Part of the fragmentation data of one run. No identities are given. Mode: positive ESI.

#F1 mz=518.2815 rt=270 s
[133.0843,92]
[363.2036,56]
[419.2240,65]
[421.2141,87]
[437.2418,195]
[455.2511,57]
[457.2700,80]
[473.3007,87]
[483.2427,117]
[483.2828,439]
[500.3115,107]
[501.2615,161]
[501.2895,196]
[518.2823,999]

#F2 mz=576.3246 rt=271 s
[99.0426,57]
[327.2113,57]
[415.2522,64]
[495.2381,63]
[513.2966,71]
[515.2634,72]
[523.2729,58]
[531.3402,218]
[541.2789,139]
[558.2155,45]
[558.3084,104]
[559.2892,621]
[559.3157,97]
[576.3251,999]

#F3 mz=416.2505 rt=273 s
[89.0591,42]
[133.0849,86]
[143.1060,39]
[177.1114,32]
[187.1318,29]
[249.1695,22]
[335.2049,25]
[337.2219,24]
[355.2326,999]
[363.2163,86]
[371.2284,37]
[399.2227,54]
[399.2584,526]
[416.2516,107]

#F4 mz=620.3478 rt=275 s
[133.0859,49]
[177.1120,32]
[409.2062,28]
[487.3188,34]
[531.3442,38]
[539.2687,25]
[541.2894,32]
[557.3208,123]
[559.3081,29]
[575.3318,80]
[585.3128,106]
[602.3319,30]
[603.3235,444]
[620.3519,999]

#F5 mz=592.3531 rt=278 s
[133.0859,43]
[309.2005,29]
[383.2271,33]
[495.2434,28]
[495.2697,28]
[511.3101,69]
[521.2426,29]
[531.3359,26]
[539.2736,119]
[557.3289,27]
[574.3159,105]
[575.3302,148]
[575.3612,332]
[592.3539,999]

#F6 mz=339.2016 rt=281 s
[103.0413,207]
[127.0778,999]
[157.0884,146]
[175.0934,116]
[221.0802,144]
[233.1396,193]
[257.1279,124]
[263.1494,236]
[265.0224,158]
[282.0558,782]
[298.0792,268]
[321.1526,382]
[321.1741,104]
[321.1889,521]

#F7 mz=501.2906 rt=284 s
[127.0727,67]
[133.0856,41]
[157.0874,133]
[175.0977,40]
[177.1103,40]
[201.1136,140]
[245.1356,37]
[289.1620,51]
[307.1718,47]
[351.2025,90]
[395.2281,89]
[439.2502,94]
[483.2745,634]
[501.2896,999]

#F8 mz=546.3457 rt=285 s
[133.0847,19]
[177.1109,20]
[261.1738,43]
[395.2306,22]
[439.2600,33]
[467.2888,23]
[483.2795,139]
[485.2256,43]
[501.2933,124]
[511.2393,43]
[511.3089,158]
[529.2532,61]
[529.2800,47]
[546.3487,999]

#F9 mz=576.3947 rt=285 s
[133.0845,146]
[303.1530,93]
[321.1644,96]
[497.2537,491]
[515.2750,273]
[523.2679,168]
[531.3046,154]
[531.3361,999]
[541.2840,279]
[541.3058,93]
[541.3292,279]
[559.2957,809]
[559.3167,95]
[576.3951,935]

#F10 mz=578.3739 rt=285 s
[133.0850,58]
[231.1221,67]
[305.1954,62]
[439.2584,93]
[481.2623,136]
[517.2711,94]
[525.1910,54]
[525.2904,999]
[543.2982,97]
[560.2697,112]
[560.3263,483]
[561.2875,133]
[561.3439,154]
[578.3655,768]

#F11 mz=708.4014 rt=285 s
[133.0836,11]
[647.3517,50]
[673.3445,38]
[690.3582,38]
[690.3857,51]
[691.3281,38]
[691.3832,372]
[708.4106,999]

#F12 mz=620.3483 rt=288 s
[133.0865,37]
[381.2423,39]
[409.2050,36]
[453.2254,46]
[459.2821,46]
[469.3098,39]
[539.3073,104]
[541.2835,59]
[559.2947,187]
[575.3632,942]
[585.3101,117]
[602.3370,71]
[603.3268,611]
[620.3454,999]

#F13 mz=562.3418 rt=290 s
[127.0749,14]
[133.0856,21]
[177.1120,16]
[201.1110,23]
[245.1419,16]
[289.1633,12]
[307.1759,18]
[395.2293,24]
[439.2545,46]
[483.2781,49]
[501.2897,40]
[527.3049,355]
[545.3165,503]
[562.3425,999]

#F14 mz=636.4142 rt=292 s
[133.0867,22]
[177.1115,14]
[309.1882,12]
[349.2271,17]
[555.3375,70]
[557.3535,16]
[565.3242,21]
[575.3594,30]
[583.3044,14]
[583.3322,43]
[601.3821,13]
[618.3219,12]
[619.3881,543]
[636.4144,999]

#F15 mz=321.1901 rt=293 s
[89.0591,97]
[99.0428,122]
[99.0794,82]
[127.0796,139]
[157.0853,51]
[279.8471,206]
[303.1073,143]
[303.1418,999]

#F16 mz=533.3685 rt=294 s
[89.0594,100]
[133.0851,181]
[134.0919,68]
[177.1125,129]
[285.1759,77]
[337.2220,70]
[470.2698,70]
[472.2804,144]
[488.3167,531]
[498.2688,237]
[498.3037,68]
[515.3277,203]
[516.2733,249]
[516.3071,999]

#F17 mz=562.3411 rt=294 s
[133.0848,53]
[177.1115,37]
[327.2016,19]
[333.1957,18]
[395.2320,19]
[483.2769,47]
[501.2926,554]
[509.2556,23]
[509.2993,36]
[527.3044,297]
[531.3417,66]
[544.3282,36]
[545.3181,879]
[562.3445,999]

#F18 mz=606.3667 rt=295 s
[133.0875,17]
[177.1109,11]
[201.1112,20]
[245.1377,10]
[333.1906,10]
[351.2013,12]
[377.2167,11]
[439.2550,22]
[483.2816,20]
[527.3086,27]
[545.3162,53]
[571.3324,310]
[589.3429,392]
[606.3710,999]

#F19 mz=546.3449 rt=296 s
[115.0748,35]
[133.0860,54]
[177.1135,31]
[457.2647,16]
[483.2765,17]
[485.2419,16]
[493.2629,48]
[501.2906,220]
[511.2759,70]
[511.3122,115]
[528.3153,48]
[529.2485,25]
[529.2825,200]
[546.3475,999]

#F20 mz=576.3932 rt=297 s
[133.0854,37]
[177.1114,27]
[231.1596,15]
[487.3112,22]
[531.3371,619]
[541.2864,15]
[559.3314,137]
[576.3926,999]

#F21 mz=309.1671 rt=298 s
[89.0593,11]
[103.0362,14]
[117.0921,10]
[133.0875,15]
[143.1077,11]
[151.0968,11]
[233.1148,23]
[251.1264,126]
[254.8686,26]
[291.1539,69]
[291.1802,40]
[291.2081,8]
[300.0904,16]
[309.1674,999]

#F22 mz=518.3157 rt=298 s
[133.0860,43]
[219.1185,25]
[231.1143,24]
[239.1469,35]
[275.1887,26]
[351.1968,25]
[395.2278,58]
[439.2529,35]
[447.2549,24]
[457.2638,77]
[483.2817,102]
[500.3052,45]
[501.2912,999]
[518.3154,710]

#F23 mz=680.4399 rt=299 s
[133.0858,17]
[353.2227,14]
[525.3024,16]
[583.3473,27]
[599.3538,17]
[609.3533,17]
[619.3904,237]
[627.3604,92]
[662.3448,32]
[662.3932,28]
[662.4525,25]
[663.3666,21]
[663.4127,165]
[680.4308,999]

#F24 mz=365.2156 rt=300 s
[99.0815,81]
[133.0855,470]
[307.1362,999]
[347.1626,910]

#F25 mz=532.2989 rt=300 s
[99.0444,22]
[117.0547,21]
[133.0856,34]
[487.3104,93]
[497.2592,20]
[497.2966,144]
[515.3055,999]
[532.2985,123]

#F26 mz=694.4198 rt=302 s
[439.2603,11]
[483.2811,12]
[527.3085,19]
[571.3320,11]
[597.3449,11]
[615.3615,12]
[633.3641,17]
[633.3903,9]
[641.3366,26]
[659.3814,126]
[676.4153,13]
[677.3516,10]
[677.3961,249]
[694.4237,999]

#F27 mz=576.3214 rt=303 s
[515.3101,48]
[531.3372,69]
[541.3240,133]
[559.3293,999]
[576.3226,205]

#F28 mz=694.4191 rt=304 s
[371.2300,10]
[481.2386,11]
[483.2753,11]
[597.3521,25]
[615.3576,41]
[633.3698,100]
[641.3559,30]
[659.3871,167]
[664.4424,9]
[676.2883,18]
[676.3810,40]
[676.4084,31]
[677.3954,247]
[694.4225,999]

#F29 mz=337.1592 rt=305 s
[87.0450,14]
[160.9882,49]
[196.0760,22]
[219.1247,23]
[240.1008,24]
[248.0319,12]
[249.0489,110]
[292.0647,40]
[293.0728,79]
[300.8797,13]
[315.1531,41]
[337.1601,999]

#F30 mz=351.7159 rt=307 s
[89.0587,113]
[133.0852,130]
[177.1112,27]
[217.1031,31]
[261.1289,49]
[290.1680,45]
[299.1769,22]
[305.1562,157]
[329.6729,38]
[343.2025,999]
[343.7002,29]
[349.1809,334]

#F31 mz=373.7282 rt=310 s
[89.0584,63]
[133.0851,73]
[177.1127,24]
[217.1045,22]
[261.1320,35]
[305.1562,47]
[349.1834,153]
[359.2043,33]
[365.2155,999]
[373.7309,28]

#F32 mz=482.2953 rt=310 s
[209.1140,190]
[235.1341,61]
[253.1432,366]
[271.1545,130]
[429.2452,55]
[447.2059,167]
[447.2261,42]
[447.2651,668]
[450.6558,56]
[464.0874,85]
[464.8267,113]
[465.2684,113]
[465.2818,57]
[482.2918,999]

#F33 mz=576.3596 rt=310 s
[99.0465,19]
[133.0834,29]
[161.0860,23]
[231.1591,18]
[293.1651,20]
[495.2868,26]
[497.2840,27]
[523.2946,20]
[531.3428,144]
[541.3240,107]
[541.3585,28]
[559.2964,25]
[559.3353,615]
[576.3615,999]

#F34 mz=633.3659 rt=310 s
[133.0884,23]
[175.0945,16]
[177.1152,16]
[187.1386,17]
[207.1262,6]
[231.1594,37]
[275.1828,33]
[381.2446,24]
[483.2751,9]
[598.3105,49]
[615.3510,130]
[616.3226,60]
[633.3674,999]

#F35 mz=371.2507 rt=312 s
[89.0594,112]
[129.0531,33]
[133.0856,213]
[177.1134,58]
[195.1230,27]
[239.1520,23]
[257.1664,29]
[266.9981,266]
[283.1772,27]
[327.2033,55]
[354.2259,999]
[354.7282,75]
[355.0700,469]
[362.7409,233]

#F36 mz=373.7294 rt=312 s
[89.0588,49]
[133.0869,80]
[173.0819,39]
[177.1144,23]
[249.1479,26]
[261.1323,42]
[303.1441,29]
[305.1571,57]
[349.1825,125]
[357.0680,44]
[358.0643,55]
[359.2106,42]
[365.2164,999]
[373.7318,52]

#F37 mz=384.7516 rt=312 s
[89.0596,155]
[133.0852,296]
[177.1111,98]
[231.1599,25]
[239.1489,26]
[257.1664,23]
[279.1826,25]
[283.1718,22]
[327.2036,34]
[354.2228,23]
[371.2269,58]
[376.2382,999]
[376.7393,36]
[384.7494,169]

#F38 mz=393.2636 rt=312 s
[89.0591,108]
[133.0854,197]
[177.1115,99]
[279.1825,26]
[283.1764,24]
[327.2005,33]
[371.2273,50]
[376.2382,999]
[376.7422,73]
[384.7515,418]
[385.2560,21]
[393.2682,51]

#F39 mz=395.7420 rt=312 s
[89.0591,61]
[133.0856,110]
[177.1125,21]
[261.1307,22]
[305.1572,55]
[349.1835,102]
[387.2288,999]
[387.7315,53]
[393.2093,149]
[395.7417,106]

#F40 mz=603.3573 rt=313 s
[133.0873,39]
[177.1117,24]
[221.1387,14]
[231.1622,14]
[249.1313,29]
[261.0949,39]
[365.2156,35]
[391.2412,12]
[409.2578,55]
[568.3023,22]
[568.3525,22]
[585.3160,22]
[585.3483,118]
[603.3599,999]

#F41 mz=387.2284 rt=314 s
[89.0588,75]
[133.0845,73]
[173.0801,38]
[187.1373,42]
[217.1056,33]
[261.1295,92]
[305.1565,82]
[344.2134,45]
[349.1831,122]
[350.1876,69]
[370.2149,35]
[370.2550,102]
[378.1693,48]
[387.2253,999]

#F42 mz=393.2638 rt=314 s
[89.0594,111]
[133.0855,224]
[151.0959,20]
[177.1117,85]
[195.1228,26]
[279.1783,24]
[283.1750,20]
[327.2037,32]
[354.2242,23]
[371.2285,33]
[376.2382,999]
[376.7368,57]
[384.7514,443]
[393.2645,44]

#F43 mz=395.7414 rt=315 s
[89.0592,53]
[133.0842,77]
[177.1123,32]
[217.1048,30]
[261.1318,44]
[290.1747,33]
[305.1566,52]
[312.1847,24]
[349.1834,84]
[373.2209,39]
[387.2299,999]
[387.7267,84]
[393.2113,64]
[395.7416,55]

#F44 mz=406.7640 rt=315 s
[89.0591,144]
[133.0854,324]
[177.1108,123]
[187.1327,27]
[195.1219,20]
[235.1528,24]
[239.1495,34]
[279.1801,35]
[283.1739,29]
[327.2034,30]
[371.2270,34]
[398.2513,999]
[398.7507,73]
[406.7626,244]

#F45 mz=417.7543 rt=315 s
[89.0597,52]
[133.0856,133]
[261.1324,22]
[305.1559,27]
[349.1852,58]
[393.2086,108]
[400.2481,26]
[409.2418,999]
[409.7462,42]

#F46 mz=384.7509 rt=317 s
[89.0580,127]
[99.0443,83]
[117.0583,83]
[133.0870,408]
[161.1244,65]
[177.1126,171]
[257.1639,103]
[269.1083,105]
[332.2070,94]
[343.0803,95]
[368.2340,74]
[376.2411,999]
[376.7404,486]
[384.7474,202]

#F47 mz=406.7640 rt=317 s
[89.0588,116]
[133.0851,281]
[177.1118,112]
[195.1219,29]
[239.1514,32]
[279.1759,30]
[283.1750,40]
[327.1996,42]
[354.2253,33]
[371.2300,40]
[376.2325,30]
[398.2521,999]
[398.7540,51]
[406.7644,159]

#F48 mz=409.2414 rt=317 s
[89.0616,96]
[133.0844,98]
[173.0767,78]
[177.1108,68]
[261.1303,116]
[291.0896,72]
[305.1542,81]
[335.1768,140]
[349.1856,166]
[365.2168,81]
[387.2331,67]
[392.2020,84]
[393.2045,193]
[409.2410,999]

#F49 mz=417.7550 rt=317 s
[89.0599,54]
[133.0852,41]
[177.1103,27]
[217.1051,24]
[261.1306,30]
[305.1570,37]
[312.1841,23]
[349.1822,96]
[356.2115,22]
[387.2317,20]
[393.2086,98]
[403.2330,41]
[409.2431,999]
[409.7411,51]

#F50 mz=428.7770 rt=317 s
[89.0594,184]
[133.0848,486]
[143.1064,64]
[177.1111,268]
[195.1217,52]
[283.1738,125]
[327.2029,67]
[371.2276,64]
[398.2528,78]
[398.7569,74]
[420.2635,999]
[420.7570,131]
[420.7755,89]
[428.7800,352]

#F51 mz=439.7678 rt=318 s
[89.0596,29]
[133.0858,41]
[305.1578,38]
[349.1860,28]
[393.2065,51]
[409.2468,26]
[409.7493,62]
[422.2352,24]
[431.2549,999]
[431.7558,92]
[437.2358,99]
[439.7674,123]

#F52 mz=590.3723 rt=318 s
[133.0845,102]
[177.1102,80]
[265.1744,92]
[339.2036,116]
[351.1989,224]
[467.2518,163]
[467.2922,163]
[487.3137,508]
[511.2932,128]
[527.3043,101]
[537.2895,153]
[555.3016,461]
[555.3353,119]
[573.3179,999]

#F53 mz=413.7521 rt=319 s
[87.0451,245]
[89.0581,317]
[133.0858,707]
[325.2304,263]
[349.2188,436]
[351.2103,383]
[371.2250,450]
[379.2313,313]
[391.1764,289]
[396.1272,523]
[397.2047,291]
[397.2458,582]
[405.2414,999]
[413.7577,564]

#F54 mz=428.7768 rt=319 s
[89.0587,117]
[133.0856,346]
[177.1131,138]
[195.1239,65]
[257.1644,64]
[327.2085,50]
[371.2287,106]
[381.2504,49]
[398.2485,131]
[411.7382,51]
[412.2511,51]
[420.2632,999]
[420.7711,87]
[428.7770,470]

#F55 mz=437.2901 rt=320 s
[89.0598,79]
[133.0858,190]
[177.1106,72]
[213.1391,21]
[221.1380,33]
[327.2024,29]
[398.2514,39]
[415.2593,25]
[420.2650,999]
[420.7668,47]
[428.7794,607]
[429.2838,33]
[437.2923,214]

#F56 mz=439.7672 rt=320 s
[89.0594,48]
[99.0425,26]
[133.0862,83]
[159.0620,29]
[261.1393,53]
[268.1613,72]
[305.1575,102]
[349.1887,91]
[356.2212,25]
[393.2090,107]
[409.2394,36]
[431.2560,999]
[431.7556,105]
[437.2357,123]

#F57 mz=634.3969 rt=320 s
[133.0854,32]
[177.1107,28]
[261.1694,35]
[305.2029,32]
[307.1716,31]
[349.2216,46]
[393.2471,47]
[511.3175,65]
[531.3378,56]
[571.3291,29]
[599.3333,68]
[617.3375,160]
[617.3902,28]
[634.4022,999]

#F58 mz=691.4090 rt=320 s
[89.0679,28]
[133.0850,34]
[221.1399,30]
[319.2075,36]
[363.2437,19]
[615.2471,12]
[673.3917,129]
[673.4131,52]
[691.4119,999]

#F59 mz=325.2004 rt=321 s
[159.0656,496]
[163.1108,277]
[205.1272,428]
[207.1406,234]
[217.1626,400]
[233.1194,249]
[235.1687,645]
[245.1569,489]
[251.1271,473]
[261.1855,702]
[263.1635,330]
[271.1696,537]
[289.1822,646]
[307.1883,999]

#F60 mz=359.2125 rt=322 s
[159.0636,999]
[183.0686,365]
[213.1156,246]
[221.1167,777]
[241.0684,366]
[249.1104,319]
[267.1188,358]
[267.1284,468]
[287.1625,343]
[305.1722,236]
[317.0390,300]
[323.1852,818]
[341.1497,249]
[341.2020,871]

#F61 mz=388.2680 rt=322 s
[129.0527,62]
[133.0857,33]
[159.0623,59]
[267.0009,45]
[307.1920,109]
[325.2020,236]
[343.2143,86]
[355.0682,175]
[370.7190,42]
[371.1011,136]
[371.2291,125]
[371.3156,68]
[379.7122,27]
[388.2698,999]

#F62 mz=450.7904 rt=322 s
[133.0883,325]
[159.0683,337]
[177.1109,198]
[195.1294,124]
[233.0359,91]
[233.0916,181]
[239.1413,207]
[248.1569,187]
[279.1831,149]
[303.0509,207]
[379.0632,116]
[442.2743,999]
[442.2934,218]
[450.7929,882]

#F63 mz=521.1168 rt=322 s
[159.0639,346]
[257.0319,25]
[275.0444,23]
[303.0381,999]
[503.2728,24]
[521.1165,253]

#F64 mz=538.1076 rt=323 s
[159.0640,452]
[320.0280,999]
[478.0839,20]
[538.1055,660]

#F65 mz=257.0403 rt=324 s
[89.0599,196]
[98.9733,92]
[105.0687,71]
[123.0815,51]
[127.0764,52]
[133.0977,53]
[183.1043,187]
[195.1362,387]
[197.8978,130]
[221.1118,206]
[239.1665,178]
[257.0435,999]

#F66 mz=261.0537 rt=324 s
[121.1003,37]
[145.0075,999]
[145.1008,27]
[155.0687,28]
[159.0229,217]
[163.0180,29]
[171.0852,30]
[197.0332,40]
[201.0333,122]
[205.0268,32]
[219.0444,113]

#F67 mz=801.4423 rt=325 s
[755.2931,23]
[783.4264,12]
[798.9694,12]
[798.9912,36]
[801.4436,999]

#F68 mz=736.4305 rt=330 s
[481.3034,7]
[569.3015,11]
[613.3558,7]
[657.3722,10]
[683.3853,20]
[691.4012,22]
[701.3567,12]
[701.3950,29]
[701.4297,7]
[718.3309,7]
[718.3855,12]
[718.4325,17]
[719.4088,169]
[736.4301,999]

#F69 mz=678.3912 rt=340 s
[133.0855,6]
[177.1122,6]
[575.3615,11]
[615.3592,6]
[633.3693,12]
[643.3539,11]
[643.3902,8]
[661.3658,224]
[661.3980,143]
[678.3925,999]

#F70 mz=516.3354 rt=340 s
[133.0848,36]
[173.1151,17]
[177.1140,25]
[437.2753,31]
[453.2684,17]
[455.2775,43]
[471.2807,20]
[481.2228,25]
[481.2475,20]
[481.2736,42]
[481.2984,30]
[499.2766,116]
[499.3099,383]
[516.3361,999]

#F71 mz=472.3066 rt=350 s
[99.0798,63]
[133.0852,92]
[177.1130,37]
[261.1707,76]
[305.1976,69]
[401.2348,67]
[409.2464,37]
[419.2408,195]
[427.2533,130]
[437.2252,47]
[437.2538,185]
[455.2462,108]
[455.2837,999]
[472.3094,842]

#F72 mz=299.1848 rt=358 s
[179.1067,25]
[195.1378,22]
[225.1111,36]
[241.1431,43]
[250.9852,38]
[263.1649,28]
[267.0178,145]
[281.0513,152]
[281.1747,41]
[283.0493,999]
[299.1848,34]

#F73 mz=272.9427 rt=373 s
[88.0209,551]
[90.0174,56]
[111.0438,19]
[168.8685,21]
[190.9440,18]
[195.1009,19]
[231.9130,424]
[237.1479,52]
[249.9247,32]
[254.8680,17]
[255.1037,19]
[255.1765,39]
[259.9188,333]
[272.9433,999]

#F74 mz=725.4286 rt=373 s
[133.0858,11]
[690.3867,11]
[707.3769,8]
[707.4543,8]
[708.3995,352]
[708.4368,118]
[725.4271,999]

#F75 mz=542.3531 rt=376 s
[199.1326,444]
[243.1617,20]
[287.1861,10]
[331.2134,80]
[375.2379,13]
[419.2775,9]
[507.3141,284]
[525.2908,20]
[542.3515,999]

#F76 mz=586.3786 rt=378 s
[133.0854,11]
[177.1109,7]
[199.1327,256]
[243.1615,13]
[287.1854,5]
[331.2118,32]
[375.2381,14]
[419.2658,7]
[463.2904,15]
[533.3337,6]
[551.3416,153]
[569.2713,6]
[569.3203,27]
[586.3795,999]

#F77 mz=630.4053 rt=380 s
[199.1326,136]
[243.1570,7]
[331.2121,16]
[375.2376,8]
[419.2631,6]
[507.3200,10]
[551.3461,6]
[577.3610,9]
[595.3321,26]
[595.3691,83]
[612.3692,5]
[613.2979,6]
[613.3395,44]
[630.4047,999]

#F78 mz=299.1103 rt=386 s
[250.9869,52]
[267.0186,150]
[281.0524,144]
[283.0501,999]
[299.1113,138]

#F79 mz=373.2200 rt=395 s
[73.0461,26]
[266.9996,39]
[268.0014,19]
[268.9968,138]
[283.0499,18]
[355.0718,12]
[356.2352,33]
[357.0680,406]
[373.2198,999]

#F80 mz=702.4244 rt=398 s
[261.1327,9]
[305.1662,8]
[349.1900,9]
[393.2153,11]
[535.3123,8]
[579.3368,8]
[641.3805,11]
[667.3774,12]
[685.4026,344]
[702.4280,999]

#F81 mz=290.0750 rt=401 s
[107.9858,31]
[121.9118,42]
[132.9817,40]
[145.0068,49]
[151.1226,56]
[160.9882,24]
[166.9702,73]
[231.9963,33]
[247.0322,272]
[249.0479,999]
[267.0597,26]
[275.0382,92]
[277.0544,796]
[290.0748,601]

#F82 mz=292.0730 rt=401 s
[109.9851,28]
[123.9104,25]
[134.9794,30]
[147.0062,46]
[151.1236,26]
[168.9673,83]
[175.0109,22]
[205.9879,22]
[233.9961,32]
[249.0309,282]
[251.0462,999]
[277.0375,121]
[279.0526,844]
[292.0735,669]

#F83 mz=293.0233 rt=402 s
[106.9034,101]
[165.8871,278]
[169.9691,184]
[181.0495,410]
[188.9825,348]
[200.8541,152]
[247.9666,276]
[250.0330,346]
[251.0496,262]
[252.0496,976]
[275.1987,113]
[279.0527,138]
[280.0604,716]
[293.0242,999]

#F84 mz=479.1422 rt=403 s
[188.9834,10]
[247.9645,17]
[293.0241,357]
[434.0842,23]
[479.1435,999]

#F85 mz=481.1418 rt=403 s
[190.9832,7]
[249.9643,26]
[293.0270,14]
[295.0234,310]
[436.0848,28]
[463.2155,6]
[464.2417,6]
[464.2622,22]
[481.1418,999]

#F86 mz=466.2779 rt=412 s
[107.0471,9]
[135.0800,264]
[179.1078,112]
[223.1329,67]
[267.1640,14]
[311.1869,10]
[315.1839,95]
[355.2076,11]
[424.9973,31]
[425.1407,29]
[431.1501,15]
[431.2157,12]
[449.2544,276]
[466.2738,999]

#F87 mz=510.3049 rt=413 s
[135.0795,83]
[179.1076,69]
[223.1337,120]
[267.1591,92]
[311.1902,50]
[355.2155,30]
[359.2082,47]
[399.2383,29]
[468.9637,37]
[469.0128,21]
[469.0806,29]
[493.2843,393]
[493.4092,29]
[510.3017,999]

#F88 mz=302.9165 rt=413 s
[88.0217,165]
[121.1010,20]
[125.0960,20]
[159.0671,48]
[183.9321,117]
[190.1675,25]
[204.1841,41]
[211.9364,26]
[222.1934,21]
[250.1933,100]
[285.0473,30]
[285.1776,24]
[286.1747,18]
[302.9194,999]

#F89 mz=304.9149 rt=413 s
[88.0231,126]
[105.0741,6]
[111.1160,50]
[112.1214,28]
[185.9286,92]
[217.8593,26]
[252.2001,19]
[263.8682,10]
[269.2293,39]
[270.1936,10]
[287.1155,30]
[304.9133,999]

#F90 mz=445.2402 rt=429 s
[193.9175,10]
[305.1196,10]
[329.1623,11]
[341.0198,44]
[399.1000,15]
[399.1279,10]
[404.1147,8]
[410.2393,8]
[410.2514,8]
[427.1376,14]
[427.2507,15]
[428.2562,35]
[429.0876,12]
[445.2411,999]

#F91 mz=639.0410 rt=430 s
[156.9948,253]
[545.0045,26]
[559.0838,32]
[621.0342,999]
[639.0425,697]

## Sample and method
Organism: Escherichia coli
Instrument: TripleTOF 6600
Time: 5 h (logarithmic phase)
Strain: W3110
Project: Multi-omics of E coli W3110 microbeMASST submission
